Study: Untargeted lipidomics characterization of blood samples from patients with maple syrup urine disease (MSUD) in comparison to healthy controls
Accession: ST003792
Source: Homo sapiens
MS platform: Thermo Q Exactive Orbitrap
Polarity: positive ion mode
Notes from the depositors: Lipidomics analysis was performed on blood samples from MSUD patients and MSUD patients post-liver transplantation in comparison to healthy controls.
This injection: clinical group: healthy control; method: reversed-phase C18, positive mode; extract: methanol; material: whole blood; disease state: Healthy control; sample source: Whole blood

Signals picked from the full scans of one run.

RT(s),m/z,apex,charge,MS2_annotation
98,468.3086,4.2e5,1,LPE 17:0; C22H46NO7P [M+H]+
100,330.3365,1.1e7,1,C20H44NO2+
100,352.3208,6.2e5,1,
100,410.3741,5.1e5,1,
101,464.3137,4.3e6,1,C23H47NO6P+
101,466.3300,1.2e6,1,
101,692.4131,4.0e5,-,
101,417.3364,3.6e5,1,C27H45O3+
102,428.3734,2.0e7,1,
102,589.3273,6.2e5,-,
104,596.3555,1.5e6,-,
105,546.3526,9.9e6,1,
105,454.3887,1.4e6,-,CAR 20:1; C27H51NO4 [M+H]+
105,564.3659,6.8e5,1,
106,524.3707,9.9e7,1,
106,562.3267,3.5e6,1,
106,622.4073,2.6e6,1,C31H61NO9P [M]+
106,582.4236,2.4e6,1,
106,892.5168,7.9e5,1,
106,608.3918,6.3e5,1,
106,902.5378,4.8e5,-,
106,1139.5398,4.4e5,-,
106,678.4698,4.4e5,1,
107,452.3132,7.1e5,1,
107,900.5230,4.4e5,1,
109,482.3239,1.0e7,1,
109,876.5223,4.5e6,1,
109,580.3605,6.9e5,-,C28H55NO9P+
109,430.3891,4.0e5,1,
110,256.2634,7.7e5,1,
110,703.5380,6.0e5,1,
111,654.3317,1.2e7,1,
111,695.3581,5.6e6,1,
111,637.3051,3.6e6,-,
111,846.5484,2.4e6,1,
111,806.5531,2.3e6,1,C42H81NO11P+
111,724.4097,2.2e6,-,
111,904.5535,9.9e5,1,
111,664.4545,6.5e5,1,
111,354.3364,3.8e5,1,C22H44NO2+
